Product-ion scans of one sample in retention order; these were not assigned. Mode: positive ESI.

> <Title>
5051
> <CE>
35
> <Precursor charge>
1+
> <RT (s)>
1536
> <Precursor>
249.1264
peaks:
[149.952] 999
[201.063] 66
[203.039] 159
[231.033] 152
$$$$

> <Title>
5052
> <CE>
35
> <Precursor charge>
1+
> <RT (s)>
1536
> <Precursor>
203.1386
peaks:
[132.060] 770
[156.962] 999
[184.966] 753
$$$$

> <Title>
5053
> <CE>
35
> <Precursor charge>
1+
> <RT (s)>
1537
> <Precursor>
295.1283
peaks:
[120.010] 807
[130.013] 107
[147.960] 999
[249.103] 221
[260.165] 97
[277.092] 828
$$$$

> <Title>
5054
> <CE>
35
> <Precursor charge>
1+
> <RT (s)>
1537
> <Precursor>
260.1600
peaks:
[242.167] 999
[243.139] 929
$$$$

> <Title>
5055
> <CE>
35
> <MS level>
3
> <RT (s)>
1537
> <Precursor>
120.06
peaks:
[92.929] 999
[102.870] 438
$$$$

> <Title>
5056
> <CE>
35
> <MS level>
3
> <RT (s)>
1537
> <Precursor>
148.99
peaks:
[130.988] 999
$$$$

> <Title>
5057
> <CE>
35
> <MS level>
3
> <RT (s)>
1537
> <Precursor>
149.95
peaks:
[103.903] 313
[132.894] 999
$$$$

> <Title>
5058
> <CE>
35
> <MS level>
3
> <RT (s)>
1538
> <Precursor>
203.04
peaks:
[155.112] 999
$$$$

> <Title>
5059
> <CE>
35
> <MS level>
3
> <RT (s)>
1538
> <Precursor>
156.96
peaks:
[85.898] 999
[88.988] 336
[114.046] 425
$$$$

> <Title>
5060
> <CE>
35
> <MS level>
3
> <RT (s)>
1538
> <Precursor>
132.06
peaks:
[86.008] 999
$$$$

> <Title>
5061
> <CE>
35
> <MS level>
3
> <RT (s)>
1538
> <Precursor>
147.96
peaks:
[101.902] 162
[129.991] 999
$$$$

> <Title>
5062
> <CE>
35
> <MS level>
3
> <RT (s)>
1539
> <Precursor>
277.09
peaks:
[120.066] 999
[148.036] 51
[166.176] 55
[231.292] 56
[249.055] 816
[259.557] 207
[260.163] 693
$$$$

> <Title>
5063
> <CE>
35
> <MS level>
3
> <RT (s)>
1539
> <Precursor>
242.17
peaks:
[196.158] 999
$$$$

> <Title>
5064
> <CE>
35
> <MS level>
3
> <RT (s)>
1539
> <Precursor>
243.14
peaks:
[132.040] 58
[197.129] 999
[225.028] 479
$$$$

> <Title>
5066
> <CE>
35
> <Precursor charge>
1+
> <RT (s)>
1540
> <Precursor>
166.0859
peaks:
[119.909] 999
[148.918] 97
$$$$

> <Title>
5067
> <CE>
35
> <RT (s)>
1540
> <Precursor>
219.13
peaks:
[132.066] 370
[173.040] 730
[201.025] 999
$$$$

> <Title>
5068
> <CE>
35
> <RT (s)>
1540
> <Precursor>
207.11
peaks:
[87.075] 72
[101.119] 76
[109.992] 177
[112.857] 227
[119.973] 440
[136.101] 248
[145.047] 119
[148.175] 62
[150.978] 369
[158.098] 257
[159.084] 275
[159.908] 67
[176.924] 48
[179.872] 95
[189.041] 999
[190.033] 331
[196.972] 57
[198.046] 281
$$$$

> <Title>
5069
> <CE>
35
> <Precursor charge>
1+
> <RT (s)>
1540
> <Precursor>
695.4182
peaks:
[323.247] 122
[340.263] 248
[341.345] 112
[366.322] 81
[400.289] 73
[435.231] 61
[437.331] 914
[462.708] 76
[463.313] 427
[479.435] 218
[480.364] 999
[481.442] 40
[497.486] 970
[521.457] 45
[659.474] 47
[676.454] 52
[677.479] 342
[678.429] 166
$$$$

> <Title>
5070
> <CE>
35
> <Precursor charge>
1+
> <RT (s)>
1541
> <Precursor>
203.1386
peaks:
[132.027] 761
[157.034] 999
[184.966] 747
$$$$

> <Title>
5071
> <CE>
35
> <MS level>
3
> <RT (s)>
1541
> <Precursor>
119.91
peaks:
[92.973] 999
[102.864] 921
$$$$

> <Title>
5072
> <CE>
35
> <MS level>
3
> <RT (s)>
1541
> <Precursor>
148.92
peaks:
[131.026] 999
$$$$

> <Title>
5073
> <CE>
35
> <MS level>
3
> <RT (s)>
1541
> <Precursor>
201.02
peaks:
[155.069] 65
[172.148] 72
[173.128] 999
$$$$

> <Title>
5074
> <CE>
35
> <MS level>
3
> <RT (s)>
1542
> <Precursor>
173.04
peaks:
[86.061] 457
[86.904] 999
[116.923] 75
[128.037] 633
[143.007] 77
[156.076] 48
$$$$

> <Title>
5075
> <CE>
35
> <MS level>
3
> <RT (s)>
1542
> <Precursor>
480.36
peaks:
[255.154] 262
[326.251] 337
[347.316] 43
[383.394] 223
[393.312] 133
[419.362] 47
[437.325] 537
[462.324] 193
[463.342] 999
$$$$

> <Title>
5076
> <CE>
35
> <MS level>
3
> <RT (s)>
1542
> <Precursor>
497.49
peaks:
[303.421] 107
[323.296] 92
[341.388] 368
[437.314] 264
[438.501] 55
[461.744] 56
[462.406] 125
[463.346] 150
[479.367] 999
[480.399] 179
$$$$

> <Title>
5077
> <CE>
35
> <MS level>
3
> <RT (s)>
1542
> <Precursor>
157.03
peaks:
[85.975] 999
[88.996] 313
[99.939] 45
[114.028] 352
[139.072] 49
$$$$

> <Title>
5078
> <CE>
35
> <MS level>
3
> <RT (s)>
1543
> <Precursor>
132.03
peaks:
[85.917] 999
$$$$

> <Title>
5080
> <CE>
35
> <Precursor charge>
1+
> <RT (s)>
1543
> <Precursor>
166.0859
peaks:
[119.962] 999
[148.958] 98
$$$$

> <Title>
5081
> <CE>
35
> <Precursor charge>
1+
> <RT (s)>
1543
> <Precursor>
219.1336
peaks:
[131.989] 440
[173.019] 787
[201.026] 999
$$$$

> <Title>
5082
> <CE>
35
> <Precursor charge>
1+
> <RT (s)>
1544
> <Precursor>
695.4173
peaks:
[323.262] 70
[340.239] 167
[341.226] 113
[366.228] 47
[400.380] 44
[435.441] 49
[437.287] 664
[462.331] 42
[463.289] 458
[480.207] 999
[497.358] 611
[677.495] 215
[678.419] 139
$$$$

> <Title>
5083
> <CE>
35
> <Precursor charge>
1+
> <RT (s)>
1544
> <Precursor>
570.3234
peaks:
[226.024] 47
[358.186] 999
$$$$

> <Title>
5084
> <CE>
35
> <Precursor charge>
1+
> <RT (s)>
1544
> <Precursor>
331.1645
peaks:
[154.096] 44
[156.044] 999
[166.016] 146
[199.129] 758
[200.100] 325
[211.020] 49
[213.893] 83
[217.236] 226
[242.081] 155
[243.142] 122
[255.139] 49
[285.115] 43
[312.185] 250
[313.193] 609
[314.243] 303
$$$$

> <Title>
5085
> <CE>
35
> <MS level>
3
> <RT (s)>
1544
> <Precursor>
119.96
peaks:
[79.878] 159
[92.946] 999
[102.977] 456
$$$$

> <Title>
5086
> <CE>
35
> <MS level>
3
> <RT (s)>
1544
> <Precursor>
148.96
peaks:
[131.009] 999
$$$$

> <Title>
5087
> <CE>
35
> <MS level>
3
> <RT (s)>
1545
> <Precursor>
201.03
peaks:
[155.065] 75
[172.049] 74
[173.109] 999
$$$$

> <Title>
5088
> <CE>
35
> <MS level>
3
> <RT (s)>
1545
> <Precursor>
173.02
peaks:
[85.993] 373
[86.959] 999
[116.897] 74
[127.959] 778
[143.150] 62
[156.152] 94
$$$$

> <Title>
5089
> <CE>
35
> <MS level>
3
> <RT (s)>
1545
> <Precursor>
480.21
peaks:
[140.046] 69
[191.903] 64
[255.186] 348
[322.720] 81
[323.329] 48
[326.306] 400
[340.329] 42
[383.293] 380
[393.167] 112
[437.298] 939
[445.385] 74
[461.662] 41
[462.436] 637
[463.360] 999
$$$$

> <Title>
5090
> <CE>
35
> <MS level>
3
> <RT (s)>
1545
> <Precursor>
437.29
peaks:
[194.943] 45
[226.200] 143
[252.289] 84
[295.298] 159
[323.184] 891
[340.299] 999
[350.350] 181
[419.345] 50
$$$$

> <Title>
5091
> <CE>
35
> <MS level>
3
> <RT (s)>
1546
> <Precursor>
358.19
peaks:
[226.148] 999
[261.179] 51
[341.205] 444
$$$$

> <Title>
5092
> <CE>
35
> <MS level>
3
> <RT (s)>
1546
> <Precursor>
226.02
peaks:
[69.878] 442
[114.878] 97
[182.308] 151
[198.232] 999
[209.027] 589
$$$$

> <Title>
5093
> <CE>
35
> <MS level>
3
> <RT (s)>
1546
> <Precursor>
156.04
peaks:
[70.129] 60
[82.250] 54
[85.083] 203
[85.926] 56
[87.946] 999
[96.002] 140
[99.950] 341
[110.139] 127
[111.002] 70
[120.904] 43
[127.993] 81
[136.092] 286
[138.004] 743
[139.323] 138
$$$$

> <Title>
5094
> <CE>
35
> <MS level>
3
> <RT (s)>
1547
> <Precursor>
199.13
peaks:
[83.991] 999
[153.319] 502
[154.110] 920
[171.104] 65
[181.200] 512
$$$$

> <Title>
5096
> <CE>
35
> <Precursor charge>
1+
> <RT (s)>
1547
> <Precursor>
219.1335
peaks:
[132.067] 405
[173.033] 777
[201.051] 999
$$$$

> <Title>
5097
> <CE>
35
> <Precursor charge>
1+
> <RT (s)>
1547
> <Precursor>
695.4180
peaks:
[322.064] 52
[323.238] 99
[340.249] 171
[341.287] 108
[366.160] 52
[383.377] 56
[400.365] 67
[437.300] 774
[438.316] 44
[462.467] 91
[463.366] 474
[479.314] 174
[480.331] 999
[481.412] 43
[497.359] 856
[676.556] 58
[677.490] 284
[678.515] 164
$$$$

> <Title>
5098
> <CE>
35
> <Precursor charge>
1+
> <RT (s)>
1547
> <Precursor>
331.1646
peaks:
[156.157] 999
[199.125] 680
[200.112] 236
[214.148] 94
[217.174] 222
[218.241] 52
[242.017] 92
[243.172] 105
[294.339] 71
[313.279] 614
[314.250] 211
$$$$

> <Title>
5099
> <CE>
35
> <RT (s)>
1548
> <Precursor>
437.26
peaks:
[203.046] 999
[226.917] 46
[243.013] 85
[253.157] 49
[415.465] 64
[418.769] 67
[419.372] 427
[424.757] 53
[427.853] 91
$$$$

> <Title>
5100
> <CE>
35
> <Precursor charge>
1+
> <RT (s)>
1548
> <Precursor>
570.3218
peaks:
[226.109] 54
[358.197] 999
$$$$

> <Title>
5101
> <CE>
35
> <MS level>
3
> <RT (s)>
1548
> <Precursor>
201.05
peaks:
[154.997] 61
[172.976] 999
$$$$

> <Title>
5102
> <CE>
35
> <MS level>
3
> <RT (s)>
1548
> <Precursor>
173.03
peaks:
[85.887] 360
[86.891] 999
[116.919] 94
[128.012] 721
[143.080] 65
[155.104] 80
[156.076] 77
$$$$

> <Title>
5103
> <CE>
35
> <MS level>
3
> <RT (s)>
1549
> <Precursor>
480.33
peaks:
[255.241] 408
[326.220] 480
[340.335] 102
[366.314] 90
[383.277] 329
[393.358] 64
[437.327] 999
[445.424] 45
[462.489] 444
[463.411] 978
$$$$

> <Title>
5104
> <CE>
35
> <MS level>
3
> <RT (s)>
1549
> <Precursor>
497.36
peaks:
[303.169] 69
[340.703] 108
[341.344] 447
[366.201] 92
[383.591] 44
[400.541] 49
[437.305] 229
[462.233] 61
[463.225] 142
[479.356] 999
[480.461] 283
$$$$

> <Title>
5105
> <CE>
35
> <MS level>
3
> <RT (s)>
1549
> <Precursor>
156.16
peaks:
[70.080] 106
[81.942] 117
[87.957] 999
[99.990] 312
[108.999] 45
[110.659] 68
[120.886] 115
[128.149] 407
[136.045] 211
[138.107] 590
$$$$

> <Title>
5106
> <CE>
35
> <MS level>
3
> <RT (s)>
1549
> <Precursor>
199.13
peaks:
[83.956] 999
[153.115] 427
[154.127] 242
[181.091] 268
$$$$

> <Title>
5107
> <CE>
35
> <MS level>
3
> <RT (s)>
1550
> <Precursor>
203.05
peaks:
[69.941] 999
[115.542] 69
[185.171] 644
$$$$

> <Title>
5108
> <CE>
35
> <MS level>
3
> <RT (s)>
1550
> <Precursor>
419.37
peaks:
[151.220] 72
[185.090] 999
[248.951] 90
[260.896] 396
[317.454] 143
[318.204] 98
[371.470] 60
[391.395] 81
[401.476] 703
$$$$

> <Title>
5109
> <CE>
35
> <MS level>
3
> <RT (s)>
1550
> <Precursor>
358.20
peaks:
[226.078] 999
[261.174] 60
[340.237] 50
[341.247] 464
$$$$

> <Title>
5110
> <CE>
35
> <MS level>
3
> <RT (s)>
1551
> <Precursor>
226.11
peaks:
[69.906] 574
[109.320] 66
[180.622] 82
[198.175] 999
[209.229] 66
$$$$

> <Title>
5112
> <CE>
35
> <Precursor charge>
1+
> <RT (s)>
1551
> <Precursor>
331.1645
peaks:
[154.132] 49
[156.062] 999
[166.047] 45
[183.092] 78
[199.066] 847
[200.114] 420
[214.083] 102
[217.216] 184
[228.081] 67
[242.039] 183
[294.354] 54
[313.289] 679
[314.296] 260
[322.013] 107
$$$$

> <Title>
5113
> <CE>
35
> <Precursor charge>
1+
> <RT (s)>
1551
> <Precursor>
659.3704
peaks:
[228.198] 43
[300.200] 90
[341.382] 115
[398.339] 49
[415.317] 91
[428.320] 87
[432.236] 429
[438.348] 78
[456.439] 180
[509.332] 75
[510.319] 43
[527.381] 523
[543.454] 47
[545.530] 89
[560.397] 49
[624.387] 80
[641.431] 244
[642.400] 999
$$$$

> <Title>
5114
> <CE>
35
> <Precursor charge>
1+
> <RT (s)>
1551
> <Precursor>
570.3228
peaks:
[226.010] 48
[358.204] 999
$$$$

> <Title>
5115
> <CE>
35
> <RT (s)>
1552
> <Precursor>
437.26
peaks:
[203.026] 999
[253.161] 72
[279.190] 94
[318.358] 42
[322.234] 47
[323.365] 46
[328.256] 41
[332.242] 51
[391.146] 40
[414.905] 47
[419.307] 290
[426.899] 48
[428.102] 141
$$$$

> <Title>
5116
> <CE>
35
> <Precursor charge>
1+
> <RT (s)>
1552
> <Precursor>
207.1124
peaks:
[120.150] 339
[140.082] 225
[162.114] 178
[164.977] 830
[177.061] 379
[179.105] 146
[188.925] 999
[190.139] 289
$$$$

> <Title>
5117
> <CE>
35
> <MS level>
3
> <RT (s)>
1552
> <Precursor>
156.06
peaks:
[55.020] 81
[70.176] 41
[84.785] 84
[87.917] 999
[97.033] 54
[99.993] 683
[138.073] 925
[139.214] 65
$$$$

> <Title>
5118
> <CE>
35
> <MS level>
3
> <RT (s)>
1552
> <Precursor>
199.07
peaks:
[84.029] 999
[153.144] 210
[153.908] 193
[181.220] 205
$$$$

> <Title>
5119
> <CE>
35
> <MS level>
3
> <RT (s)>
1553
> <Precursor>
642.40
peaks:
[393.567] 64
[401.221] 67
[415.347] 95
[456.573] 61
[496.317] 101
[514.336] 80
[525.388] 83
[527.445] 144
[529.393] 195
[535.351] 88
[543.409] 153
[553.339] 289
[571.344] 466
[578.880] 64
[607.295] 204
[614.610] 219
[624.421] 999
[625.441] 271
$$$$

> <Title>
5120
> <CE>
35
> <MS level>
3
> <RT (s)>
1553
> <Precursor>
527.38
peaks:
[228.204] 151
[300.196] 69
[341.396] 245
[371.145] 59
[396.259] 124
[399.279] 99
[400.419] 55
[410.185] 251
[414.361] 444
[420.321] 81
[428.375] 330
[438.336] 555
[452.527] 55
[456.279] 999
[491.371] 132
[499.278] 130
[509.401] 759
[510.432] 256
$$$$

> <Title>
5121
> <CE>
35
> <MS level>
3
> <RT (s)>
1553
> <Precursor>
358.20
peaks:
[226.054] 999
[261.121] 52
[340.143] 43
[341.266] 427
$$$$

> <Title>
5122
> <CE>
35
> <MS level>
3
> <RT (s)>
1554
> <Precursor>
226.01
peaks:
[70.025] 999
[114.889] 206
[129.124] 265
[156.929] 185
[171.795] 50
[198.293] 404
[208.835] 641
$$$$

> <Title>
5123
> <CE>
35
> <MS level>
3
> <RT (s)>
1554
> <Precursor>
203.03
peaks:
[69.910] 999
[105.945] 45
[116.111] 109
[185.093] 639
$$$$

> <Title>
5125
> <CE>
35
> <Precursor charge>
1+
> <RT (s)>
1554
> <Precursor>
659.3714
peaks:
[270.226] 51
[300.073] 73
[341.339] 164
[414.318] 64
[415.293] 126
[428.328] 60
[432.215] 540
[438.294] 72
[456.218] 187
[509.349] 81
[527.367] 579
[545.460] 115
[553.385] 52
[560.551] 66
[571.517] 69
[624.481] 111
[641.651] 294
[642.419] 999
$$$$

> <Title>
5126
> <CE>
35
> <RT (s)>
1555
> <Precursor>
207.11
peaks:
[132.981] 527
[136.065] 274
[145.026] 209
[161.038] 540
[175.140] 336
[179.003] 999
[190.156] 186
$$$$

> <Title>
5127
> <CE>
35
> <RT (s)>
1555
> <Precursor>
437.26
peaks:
[184.901] 73
[203.113] 999
[209.142] 106
[243.134] 90
[253.262] 104
[287.181] 86
[304.101] 81
[322.137] 237
[324.268] 80
[341.895] 72
[347.889] 88
[371.156] 78
[378.382] 72
[391.201] 110
[410.303] 79
[419.163] 565
[420.310] 113
[427.917] 102
$$$$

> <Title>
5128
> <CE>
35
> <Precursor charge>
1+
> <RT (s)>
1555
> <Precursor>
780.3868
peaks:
[243.098] 52
[332.215] 43
[419.264] 54
[437.353] 999
[536.252] 69
[554.365] 215
[675.357] 94
[744.451] 84
[762.520] 363
$$$$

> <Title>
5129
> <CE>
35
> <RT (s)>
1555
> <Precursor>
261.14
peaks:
[243.102] 999
$$$$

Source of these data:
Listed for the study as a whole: food metagenome, blank sample
Mass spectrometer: LTQ-FT (Thermo Fisher Scientific)
This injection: food: Natto; organism: food metagenome
Data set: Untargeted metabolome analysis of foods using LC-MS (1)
